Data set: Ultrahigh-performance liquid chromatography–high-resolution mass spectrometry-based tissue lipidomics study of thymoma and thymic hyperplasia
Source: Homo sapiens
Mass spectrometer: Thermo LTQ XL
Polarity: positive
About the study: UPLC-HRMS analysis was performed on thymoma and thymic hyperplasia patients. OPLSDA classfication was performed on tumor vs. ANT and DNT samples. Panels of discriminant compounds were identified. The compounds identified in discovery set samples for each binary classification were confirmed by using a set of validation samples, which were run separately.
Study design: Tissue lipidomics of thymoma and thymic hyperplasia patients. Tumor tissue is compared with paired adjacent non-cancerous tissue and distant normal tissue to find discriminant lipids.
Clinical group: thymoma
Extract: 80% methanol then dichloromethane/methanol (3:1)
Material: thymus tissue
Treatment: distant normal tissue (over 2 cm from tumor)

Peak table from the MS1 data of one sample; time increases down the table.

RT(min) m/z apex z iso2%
5.67 562.516 5.3e3 1 -
5.67 670.560 5.0e3 1 -
5.67 868.683 4.2e3 - -
5.67 907.258 3.3e3 - -
5.67 686.590 3.1e3 - -
5.67 1011.751 3.1e3 - -
5.67 699.595 2.7e3 - -
5.67 173.201 2.6e3 - -
5.67 235.180 2.4e3 - -
5.68 538.516 5.5e3 1 -
5.68 790.556 5.2e3 - -
5.68 700.571 4.8e3 1 -
5.68 102.128 3.8e3 - -
5.68 885.682 3.3e3 - -
5.68 980.772 2.7e3 - -
5.68 425.360 2.5e3 - -
5.70 876.557 1.9e4 1 11
5.70 466.532 9.0e3 1 -
5.70 146.080 2.5e3 - -
5.72 689.557 5.6e4 1 4
5.72 1030.771 7.9e3 1 -
5.72 680.580 7.7e3 1 -
5.72 386.376 6.9e3 - -
5.72 721.582 3.7e3 1 -
5.72 260.221 2.6e3 - -
5.74 862.622 3.2e4 1 14
5.74 808.626 1.8e4 1 -
5.74 823.646 3.5e3 - -
5.74 452.275 2.4e3 - -
5.75 729.587 1.6e4 1 11
5.75 711.576 7.3e3 - -
5.77 661.641 6.2e3 - -
5.77 882.700 3.5e3 - -
5.77 125.985 3.4e3 - -
5.81 902.570 4.9e3 1 -
5.83 782.566 1.7e4 1 12
5.83 960.730 1.4e4 1 14
5.83 406.403 2.5e3 - -
5.85 280.263 2.4e3 - -
5.86 867.672 3.4e3 - -
5.86 174.127 3.1e3 - -
5.86 116.126 2.9e3 - -
5.86 540.562 2.6e3 - -
5.88 540.513 8.2e3 - -
5.88 540.556 6.1e3 - -
5.88 540.504 4.6e3 - -
5.88 540.567 4.3e3 - -
5.90 156.149 2.8e3 - -
5.92 986.746 2.1e4 1 -
5.92 541.550 3.4e3 - -
5.94 566.547 7.2e3 - -
5.94 429.244 2.4e3 - -
5.96 866.667 6.4e3 - -
5.96 540.549 5.8e3 - -
5.96 540.515 5.7e3 - -
5.97 698.589 3.7e3 1 -
5.99 146.173 4.3e3 - -
5.99 662.605 2.7e3 - -
6.01 116.143 3.9e4 - -
6.01 652.445 3.6e3 - -
6.01 701.555 3.1e3 1 -
6.03 764.600 8.5e3 1 -
6.03 524.502 3.9e3 - -
6.03 567.551 3.0e3 - -
6.05 916.704 2.3e4 1 20
6.05 878.572 2.8e3 1 -
6.07 539.173 3.2e3 - -
6.08 719.565 5.5e3 1 -
6.08 794.690 3.1e3 - -
6.10 540.156 1.9e4 1 -
6.10 564.194 1.4e4 1 23
6.10 196.789 5.5e3 - -
6.10 198.674 4.2e3 - -
6.10 537.178 3.6e3 - -
6.12 111.091 5.0e4 - -
6.12 654.563 1.1e4 1 -
6.12 240.262 3.1e3 - -
6.12 429.272 2.7e3 - -
6.12 682.595 2.5e3 - -
6.15 494.490 7.3e3 1 -
6.15 328.356 5.9e3 - -
6.15 631.492 4.4e3 1 -
6.15 760.508 4.3e3 - -
6.15 626.532 2.9e3 - -
6.15 173.201 2.7e3 - -
6.17 942.721 4.0e4 1 16
6.19 240.272 5.0e3 - -
6.19 744.256 4.3e3 1 -
6.19 178.036 3.7e3 - -
6.19 540.168 2.5e3 - -
6.21 538.516 2.9e3 - -
6.21 149.128 2.8e3 - -
6.23 266.284 6.5e4 1 -
6.23 700.569 2.3e4 1 13
6.25 309.314 2.3e4 1 -
6.25 632.606 3.9e3 1 -
6.25 267.268 3.3e3 - -
6.25 549.410 2.7e3 - -
6.26 600.517 7.5e3 1 -
6.26 634.621 3.0e3 - -
